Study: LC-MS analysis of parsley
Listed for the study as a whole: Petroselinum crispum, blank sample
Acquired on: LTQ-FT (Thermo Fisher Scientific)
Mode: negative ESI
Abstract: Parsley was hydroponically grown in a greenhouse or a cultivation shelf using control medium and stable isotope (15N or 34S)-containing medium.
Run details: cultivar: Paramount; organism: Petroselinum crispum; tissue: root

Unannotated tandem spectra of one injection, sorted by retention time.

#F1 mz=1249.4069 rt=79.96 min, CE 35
strong (>30%): 1111.328
medium (5-30%): 937.443 1085.337 1112.276 1129.360

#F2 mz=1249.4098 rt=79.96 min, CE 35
strong (>30%): 937.322 1085.306 1100.368 1110.255 1111.297 1128.269
medium (5-30%): 947.316 1101.708 1129.358 1176.101

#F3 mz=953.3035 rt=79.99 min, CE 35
strong (>30%): 833.159
medium (5-30%): 789.388 815.456
weak (<5%): 909.446

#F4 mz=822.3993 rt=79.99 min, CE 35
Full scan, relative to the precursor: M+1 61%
strong (>30%): 255.137 271.815 385.250 460.745 761.742 779.084 787.035 792.122 804.735 805.564

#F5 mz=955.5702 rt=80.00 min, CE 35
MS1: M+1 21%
strong (>30%): 834.069 835.165
medium (5-30%): 790.527 791.321 803.085 816.448 817.322 859.499 894.866 911.475

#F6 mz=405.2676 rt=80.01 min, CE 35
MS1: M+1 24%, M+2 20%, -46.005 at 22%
strong (>30%): 359.337
medium (5-30%): 341.415 373.224 387.284
weak (<5%): 361.241

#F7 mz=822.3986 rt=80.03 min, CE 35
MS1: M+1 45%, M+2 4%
strong (>30%): 805.474
medium (5-30%): 254.110 272.203 391.318 503.492 504.535 550.418 606.443 778.717 804.390

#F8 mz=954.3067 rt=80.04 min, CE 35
strong (>30%): 476.356 833.190 834.248
medium (5-30%): 789.330 790.435 815.303 816.449 909.862

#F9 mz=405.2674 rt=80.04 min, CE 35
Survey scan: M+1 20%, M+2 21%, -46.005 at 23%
strong (>30%): 341.393 359.220
medium (5-30%): 361.277 373.126 387.315
weak (<5%): 389.319

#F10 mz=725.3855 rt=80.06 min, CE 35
strong (>30%): 531.250
medium (5-30%): 255.296 391.319 517.327 549.208 553.452

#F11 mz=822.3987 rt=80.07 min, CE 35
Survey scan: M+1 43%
strong (>30%): 254.149 272.301 306.171 778.711 779.651 787.982 805.254
medium (5-30%): 479.419 568.141 693.633

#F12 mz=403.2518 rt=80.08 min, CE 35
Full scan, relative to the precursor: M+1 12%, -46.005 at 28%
strong (>30%): 339.269 357.113 371.182
medium (5-30%): 210.202 328.281 359.288 385.314 387.113 388.142
weak (<5%): 375.270

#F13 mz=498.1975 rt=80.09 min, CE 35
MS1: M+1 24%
strong (>30%): 174.916 462.351 480.666
medium (5-30%): 290.029 378.891 397.142 402.417 444.330 470.513 479.250

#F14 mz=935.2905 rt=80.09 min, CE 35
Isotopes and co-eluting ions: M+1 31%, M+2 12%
strong (>30%): 677.394 743.282 771.377 787.234 797.413
medium (5-30%): 564.312 579.336 623.314 651.259 727.290

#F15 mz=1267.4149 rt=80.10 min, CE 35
strong (>30%): 1106.671 1128.168 1129.365 1147.115
medium (5-30%): 491.324 775.362 955.361 1078.230 1115.206 1197.724

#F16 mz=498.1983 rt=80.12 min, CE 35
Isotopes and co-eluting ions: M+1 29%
strong (>30%): 174.975 185.089 402.232 437.518 444.458 451.802 454.530 462.114 480.122
medium (5-30%): 324.218

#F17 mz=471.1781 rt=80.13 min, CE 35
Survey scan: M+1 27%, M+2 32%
strong (>30%): 175.034
medium (5-30%): 425.167 426.409 435.128 439.329
weak (<5%): 355.416 453.277

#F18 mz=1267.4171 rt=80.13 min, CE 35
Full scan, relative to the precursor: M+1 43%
strong (>30%): 775.309 1128.386 1129.287 1147.025
medium (5-30%): 937.642 955.304 1115.134 1127.252 1147.718 1248.466

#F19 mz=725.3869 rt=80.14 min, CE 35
strong (>30%): 531.258
medium (5-30%): 241.095 255.295 391.322 469.343 517.274 549.300 553.337 571.401

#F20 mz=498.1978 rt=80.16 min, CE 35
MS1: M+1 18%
strong (>30%): 174.993 402.338 417.295 453.208 454.105 462.273 479.198
medium (5-30%): 418.390 434.515 479.997

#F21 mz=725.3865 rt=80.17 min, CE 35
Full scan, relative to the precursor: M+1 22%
strong (>30%): 531.291 553.408
medium (5-30%): 241.050 255.312 296.963 391.260 469.294 549.282 571.400
weak (<5%): 223.023

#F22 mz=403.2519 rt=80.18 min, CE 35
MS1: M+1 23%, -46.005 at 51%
strong (>30%): 339.375 357.195 371.206 385.295
medium (5-30%): 159.982 206.917 328.230 359.251 387.744 388.378

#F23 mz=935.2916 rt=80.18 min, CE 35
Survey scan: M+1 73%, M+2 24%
strong (>30%): 579.250 677.314 743.311 771.479 787.294 797.268
medium (5-30%): 607.407 623.422 814.607 815.310

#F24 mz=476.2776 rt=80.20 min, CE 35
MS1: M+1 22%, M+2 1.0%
strong (>30%): 279.257

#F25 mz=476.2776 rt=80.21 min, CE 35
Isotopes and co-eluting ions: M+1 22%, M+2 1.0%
strong (>30%): 279.279
medium (5-30%): 280.291

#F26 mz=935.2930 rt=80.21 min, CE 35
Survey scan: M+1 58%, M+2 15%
strong (>30%): 743.370 771.314 787.271 797.324
medium (5-30%): 579.229 623.309 651.259 677.172 815.222 891.154

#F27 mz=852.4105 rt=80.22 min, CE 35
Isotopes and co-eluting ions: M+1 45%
strong (>30%): 306.096 755.868 790.160 806.249 808.666 809.454 826.616 834.074 834.770
medium (5-30%): 307.127

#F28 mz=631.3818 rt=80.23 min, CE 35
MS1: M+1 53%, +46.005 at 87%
strong (>30%): 509.470 555.485 613.115
medium (5-30%): 350.195 453.428 527.710 557.365 563.511 585.362 614.433

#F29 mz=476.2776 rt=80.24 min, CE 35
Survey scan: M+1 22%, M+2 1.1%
strong (>30%): 279.283
medium (5-30%): 280.274

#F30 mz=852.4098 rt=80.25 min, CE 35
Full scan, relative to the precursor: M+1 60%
strong (>30%): 324.250 802.369 808.338
medium (5-30%): 306.166 799.911 806.392 808.954 809.678 821.611 833.672

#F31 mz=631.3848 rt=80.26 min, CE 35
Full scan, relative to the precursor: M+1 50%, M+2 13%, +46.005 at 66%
strong (>30%): 455.480 509.490 555.496 613.500
medium (5-30%): 497.888
weak (<5%): 483.735 513.316 539.719 571.799 585.411

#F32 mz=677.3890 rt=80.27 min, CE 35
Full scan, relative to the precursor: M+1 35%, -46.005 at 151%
strong (>30%): 363.323 373.311 483.043 503.182 513.665 630.994 639.183
medium (5-30%): 381.393 655.529 659.710

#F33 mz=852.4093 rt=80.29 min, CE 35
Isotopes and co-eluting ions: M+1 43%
strong (>30%): 306.208 808.528
medium (5-30%): 337.792 517.068 805.892 806.767 820.363 833.397 834.226 838.342

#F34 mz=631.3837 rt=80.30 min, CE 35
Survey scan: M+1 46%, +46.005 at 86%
strong (>30%): 455.433 509.586 555.550 613.457
medium (5-30%): 483.325 511.290 527.458 551.453 571.556
weak (<5%): 453.452

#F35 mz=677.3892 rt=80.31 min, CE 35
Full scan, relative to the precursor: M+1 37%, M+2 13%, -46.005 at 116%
strong (>30%): 633.214 644.287
medium (5-30%): 361.355 387.362 391.373 465.379 525.357 641.368 643.078 655.378

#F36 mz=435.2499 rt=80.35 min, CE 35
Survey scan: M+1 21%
strong (>30%): 360.336 385.385 391.366 403.196
medium (5-30%): 206.960 239.129 333.252 359.392 375.330 417.389

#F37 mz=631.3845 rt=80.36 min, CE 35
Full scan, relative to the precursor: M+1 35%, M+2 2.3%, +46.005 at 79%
strong (>30%): 455.397 456.448 509.440 555.501 613.446
medium (5-30%): 497.513 510.521 527.544 556.542 614.479

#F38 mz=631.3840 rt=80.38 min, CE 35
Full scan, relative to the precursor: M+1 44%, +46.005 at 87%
strong (>30%): 455.440 456.559 509.573 555.438 556.546 613.454
medium (5-30%): 483.361 510.496 513.304 614.606

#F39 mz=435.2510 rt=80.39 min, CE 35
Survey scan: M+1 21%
strong (>30%): 360.298 385.341 391.302 403.303
medium (5-30%): 207.081 239.169 333.229 359.384 375.316 417.271

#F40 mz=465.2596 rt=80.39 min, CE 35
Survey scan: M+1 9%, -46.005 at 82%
strong (>30%): 267.315 268.288 447.474
medium (5-30%): 387.256 401.910 403.204 419.487 421.240 433.349 448.481

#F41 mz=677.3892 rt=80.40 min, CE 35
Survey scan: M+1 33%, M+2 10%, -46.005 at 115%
strong (>30%): 378.242 426.298 579.323 631.895 634.851 637.816 640.282 645.113 660.226 661.145

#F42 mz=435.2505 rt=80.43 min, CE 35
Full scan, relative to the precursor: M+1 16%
strong (>30%): 359.263 360.352 375.281 385.380 391.305 403.405
medium (5-30%): 207.077 239.098 417.344 420.446

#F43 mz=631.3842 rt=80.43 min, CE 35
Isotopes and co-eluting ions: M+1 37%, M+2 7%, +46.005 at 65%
strong (>30%): 455.501 456.473 509.525 555.435 556.496 613.449 614.535
medium (5-30%): 454.874 510.607 527.585

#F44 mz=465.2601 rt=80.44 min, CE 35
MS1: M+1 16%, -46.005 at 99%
strong (>30%): 267.290 419.346
medium (5-30%): 393.135 397.016 421.263 427.348 433.402 447.173 448.375 449.360

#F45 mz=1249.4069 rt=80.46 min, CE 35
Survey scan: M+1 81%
strong (>30%): 937.344 1129.264
medium (5-30%): 625.216 947.314 965.195 991.354 1057.420 1085.313 1110.299 1111.317

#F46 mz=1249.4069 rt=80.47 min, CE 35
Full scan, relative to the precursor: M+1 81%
strong (>30%): 937.302 938.303 1111.351 1129.225
medium (5-30%): 625.383 1057.241 1058.335 1085.329 1112.460 1130.319

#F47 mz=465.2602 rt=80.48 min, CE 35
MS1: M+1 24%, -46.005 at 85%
strong (>30%): 267.323 268.267
medium (5-30%): 305.197 377.887 411.485 419.349 447.246 448.307
weak (<5%): 189.045

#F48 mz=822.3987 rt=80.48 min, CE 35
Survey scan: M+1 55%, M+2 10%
strong (>30%): 254.246 288.072 306.061 503.376 515.089 775.780 778.324 803.500 804.439
medium (5-30%): 776.553

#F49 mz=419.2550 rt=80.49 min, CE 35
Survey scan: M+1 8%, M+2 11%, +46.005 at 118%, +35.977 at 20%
strong (>30%): 387.273
medium (5-30%): 207.062 218.973 253.030 350.960 355.249 373.212 375.351 401.440

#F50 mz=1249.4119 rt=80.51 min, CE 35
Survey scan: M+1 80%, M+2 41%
strong (>30%): 937.360 1129.269
medium (5-30%): 625.270 936.729 947.253 991.267 1057.391 1085.366 1110.384 1111.298

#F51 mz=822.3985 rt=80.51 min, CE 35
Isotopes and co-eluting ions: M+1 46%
strong (>30%): 254.220 272.178 515.412 778.672 804.258
medium (5-30%): 324.245 531.043 534.505 549.556 760.350

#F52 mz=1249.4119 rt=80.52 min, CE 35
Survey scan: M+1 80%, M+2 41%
strong (>30%): 937.307 938.419 1111.358 1129.243
medium (5-30%): 625.321 817.151 1057.230 1085.349 1112.322 1130.258

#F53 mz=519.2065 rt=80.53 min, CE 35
strong (>30%): 193.078 501.498
medium (5-30%): 175.200 206.944 456.353 473.468 483.184 500.754 502.345 504.303

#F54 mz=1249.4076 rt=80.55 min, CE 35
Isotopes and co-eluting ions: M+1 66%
strong (>30%): 937.280 1129.264
medium (5-30%): 625.358 773.454 965.265 1057.464 1085.357 1110.595 1111.456 1128.025

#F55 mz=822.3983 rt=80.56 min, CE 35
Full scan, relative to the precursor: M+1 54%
strong (>30%): 254.124 272.086 287.995 503.416 521.157 549.507 804.347
medium (5-30%): 324.251 760.653 786.496

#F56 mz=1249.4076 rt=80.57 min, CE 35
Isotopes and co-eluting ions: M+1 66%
strong (>30%): 937.231 938.392 1111.358 1129.251
medium (5-30%): 625.372 1057.403 1085.406 1086.430 1112.332 1130.218

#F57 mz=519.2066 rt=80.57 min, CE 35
strong (>30%): 193.048 501.336
medium (5-30%): 207.160 265.032 456.353 483.277 500.378 504.166

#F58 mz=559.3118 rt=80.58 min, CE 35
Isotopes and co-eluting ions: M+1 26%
strong (>30%): 515.123
medium (5-30%): 253.125 278.338 335.144 435.743 513.133 513.994 515.796 517.446 542.987

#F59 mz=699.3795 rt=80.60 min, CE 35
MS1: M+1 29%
strong (>30%): 653.292
medium (5-30%): 631.599
weak (<5%): 375.166

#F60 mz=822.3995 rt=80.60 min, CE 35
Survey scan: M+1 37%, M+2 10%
strong (>30%): 254.098 288.195 385.133 504.484 521.557 776.865 777.570 778.843 804.687 805.442

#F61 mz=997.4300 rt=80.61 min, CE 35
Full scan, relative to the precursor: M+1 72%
strong (>30%): 481.155 739.356
medium (5-30%): 351.166 447.175 618.499 641.718 677.729 695.472 860.427 952.616

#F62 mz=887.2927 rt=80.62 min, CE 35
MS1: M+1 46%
strong (>30%): 499.257 693.189
medium (5-30%): 353.073 371.324 469.392 481.208 663.321 675.600 851.583 869.135

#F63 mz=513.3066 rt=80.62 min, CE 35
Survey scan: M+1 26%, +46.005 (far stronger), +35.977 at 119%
strong (>30%): 277.162 455.390 467.204 469.156 497.305
medium (5-30%): 253.113 410.306 487.070 494.868 508.300

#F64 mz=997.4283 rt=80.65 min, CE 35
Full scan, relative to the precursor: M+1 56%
strong (>30%): 739.239
medium (5-30%): 351.287 369.215 447.211 481.163 721.280 723.112 772.313 919.498
weak (<5%): 643.425

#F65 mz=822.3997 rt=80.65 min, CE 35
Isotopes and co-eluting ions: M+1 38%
strong (>30%): 273.118 297.169 305.871 353.226 385.277 503.473 522.451 777.257 779.579 805.228

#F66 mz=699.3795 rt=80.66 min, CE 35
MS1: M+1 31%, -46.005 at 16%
strong (>30%): 653.523 654.285
medium (5-30%): 288.100 397.169 398.069 555.599 631.953 682.139
weak (<5%): 442.389 682.927

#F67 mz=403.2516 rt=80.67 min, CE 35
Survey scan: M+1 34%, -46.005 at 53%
strong (>30%): 339.259 357.227 359.306 385.252
medium (5-30%): 270.929 288.839 315.133 341.425 387.269 388.250

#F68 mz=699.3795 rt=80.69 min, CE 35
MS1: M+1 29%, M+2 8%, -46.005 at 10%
strong (>30%): 653.236
medium (5-30%): 397.247

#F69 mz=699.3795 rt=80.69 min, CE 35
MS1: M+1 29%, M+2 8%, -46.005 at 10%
strong (>30%): 654.107
medium (5-30%): 398.161 682.279

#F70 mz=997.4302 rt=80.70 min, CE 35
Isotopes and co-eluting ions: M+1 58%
strong (>30%): 739.354
medium (5-30%): 403.270 413.121 447.230 481.287 687.425 859.473 933.486 953.574 965.802

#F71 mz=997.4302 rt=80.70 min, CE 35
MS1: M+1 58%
strong (>30%): 403.193 447.014 481.191 739.325 740.268 934.943 980.164
medium (5-30%): 696.362 834.743 869.453

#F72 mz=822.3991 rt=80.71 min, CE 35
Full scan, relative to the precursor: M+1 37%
strong (>30%): 254.181 273.042 341.281 385.222 521.444 785.633 805.668
medium (5-30%): 272.088 407.837 565.196

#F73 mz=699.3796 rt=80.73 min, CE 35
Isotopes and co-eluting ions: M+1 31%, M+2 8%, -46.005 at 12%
strong (>30%): 654.163

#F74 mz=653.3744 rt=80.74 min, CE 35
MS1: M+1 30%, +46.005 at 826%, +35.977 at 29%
strong (>30%): 397.247
medium (5-30%): 305.145 415.332 515.253 609.367
weak (<5%): 607.252

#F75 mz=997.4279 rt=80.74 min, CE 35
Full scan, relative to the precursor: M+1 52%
strong (>30%): 448.204 481.188 486.306 495.674 615.728 695.803 705.293 739.259 740.407 954.720

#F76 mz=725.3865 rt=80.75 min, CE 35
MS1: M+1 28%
strong (>30%): 391.284 531.269 553.482
medium (5-30%): 240.906 297.037 469.272 546.388 571.448 679.462 707.664

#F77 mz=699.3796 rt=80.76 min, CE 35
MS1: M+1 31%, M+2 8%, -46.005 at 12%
strong (>30%): 654.631 655.373
medium (5-30%): 254.050 272.112 605.031 611.203 657.500 682.649 683.574 686.213

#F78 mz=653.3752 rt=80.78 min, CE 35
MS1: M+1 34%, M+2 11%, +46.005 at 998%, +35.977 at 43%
strong (>30%): 397.221 415.206 515.340
medium (5-30%): 235.099 287.165 607.070 635.624

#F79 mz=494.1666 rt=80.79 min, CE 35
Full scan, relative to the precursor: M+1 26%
strong (>30%): 287.286 327.276 343.348 344.331 362.244 387.324 456.351 457.439 458.242 475.749

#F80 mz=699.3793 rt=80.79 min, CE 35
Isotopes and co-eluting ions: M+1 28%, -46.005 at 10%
strong (>30%): 655.346
medium (5-30%): 431.151 443.010 497.310
weak (<5%): 260.299 398.217

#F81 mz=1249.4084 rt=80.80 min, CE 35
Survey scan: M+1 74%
strong (>30%): 937.224 938.292 939.296 1130.288
medium (5-30%): 625.256 626.233 1086.338 1112.366 1129.583 1131.351

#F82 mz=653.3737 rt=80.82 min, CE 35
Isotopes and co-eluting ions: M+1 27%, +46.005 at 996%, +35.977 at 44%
strong (>30%): 397.282
medium (5-30%): 305.192 415.199 515.342
weak (<5%): 287.106 606.992

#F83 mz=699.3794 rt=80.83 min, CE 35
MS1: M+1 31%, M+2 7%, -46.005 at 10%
strong (>30%): 654.445 655.370
medium (5-30%): 586.018 653.491 684.075
weak (<5%): 399.319 566.083

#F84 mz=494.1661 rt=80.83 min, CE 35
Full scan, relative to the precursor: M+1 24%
strong (>30%): 175.038 287.179 325.306 327.230 344.174 387.407 456.343 458.228
medium (5-30%): 313.178 475.438

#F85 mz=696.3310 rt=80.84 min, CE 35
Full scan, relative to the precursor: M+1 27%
strong (>30%): 254.096 272.144 306.012 677.958 678.694
medium (5-30%): 423.267 531.893 567.202 632.237 652.541

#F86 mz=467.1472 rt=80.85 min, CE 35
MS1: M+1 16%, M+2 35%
strong (>30%): 287.266 327.184 387.234 449.316
medium (5-30%): 175.115 325.273 343.323 357.186 371.027 450.391

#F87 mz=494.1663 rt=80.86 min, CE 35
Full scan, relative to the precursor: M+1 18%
strong (>30%): 287.262 327.323 387.421 456.273 458.212
medium (5-30%): 325.204 343.322 357.408 447.812 457.449

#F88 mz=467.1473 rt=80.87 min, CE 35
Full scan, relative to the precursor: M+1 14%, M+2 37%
strong (>30%): 287.258 327.237 387.214 449.354
medium (5-30%): 174.977 313.290 325.258 343.326 357.302 371.092

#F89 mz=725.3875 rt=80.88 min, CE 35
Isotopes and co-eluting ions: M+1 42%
strong (>30%): 241.082 255.216 391.314 531.249 553.421
medium (5-30%): 222.878 297.190 487.237 545.336 571.391

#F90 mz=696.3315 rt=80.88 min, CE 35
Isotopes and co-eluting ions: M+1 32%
strong (>30%): 254.158 272.150
medium (5-30%): 260.012 306.243 423.319 499.336 632.121 649.670 652.607 677.930

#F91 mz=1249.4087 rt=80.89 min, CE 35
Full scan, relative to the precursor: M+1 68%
strong (>30%): 938.317 1130.211 1131.312
medium (5-30%): 625.282 626.310 937.399 939.421 1086.319 1112.304 1129.448

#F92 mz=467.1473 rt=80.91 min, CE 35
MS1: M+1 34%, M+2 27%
strong (>30%): 287.253 327.256 387.324 449.383
medium (5-30%): 175.053 325.307 343.265 357.118 369.294 370.736

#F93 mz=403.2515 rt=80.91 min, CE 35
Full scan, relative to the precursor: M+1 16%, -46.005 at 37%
strong (>30%): 339.301 357.261 359.192
medium (5-30%): 275.200 371.314 381.248 385.246 387.340

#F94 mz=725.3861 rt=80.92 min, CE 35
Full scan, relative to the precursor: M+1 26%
strong (>30%): 241.096 255.263 391.298 553.391 571.574 707.608
medium (5-30%): 223.084 493.395 531.133 680.052

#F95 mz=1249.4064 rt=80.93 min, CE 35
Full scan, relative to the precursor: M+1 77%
strong (>30%): 938.349 1130.208
medium (5-30%): 625.232 626.337 937.293 939.288 1058.285 1086.321 1129.259 1131.275

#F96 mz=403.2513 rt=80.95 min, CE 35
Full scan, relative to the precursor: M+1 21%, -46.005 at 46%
strong (>30%): 339.393 357.134 359.330
medium (5-30%): 347.282 367.423 371.266 375.294 385.322 387.392
weak (<5%): 287.159

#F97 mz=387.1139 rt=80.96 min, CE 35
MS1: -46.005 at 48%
strong (>30%): 341.191
medium (5-30%): 327.084 343.083 357.319 369.335 371.439

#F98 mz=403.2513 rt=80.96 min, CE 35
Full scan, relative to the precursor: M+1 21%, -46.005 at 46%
strong (>30%): 341.392 359.260 387.153
medium (5-30%): 361.318 373.265 387.754
weak (<5%): 355.337

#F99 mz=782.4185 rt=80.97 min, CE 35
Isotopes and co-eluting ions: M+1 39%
strong (>30%): 343.815 397.309 412.288 452.130 499.250 610.408 653.216 736.410 744.461 764.886

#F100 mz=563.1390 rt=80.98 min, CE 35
strong (>30%): 269.133
medium (5-30%): 431.309
weak (<5%): 443.205 502.405
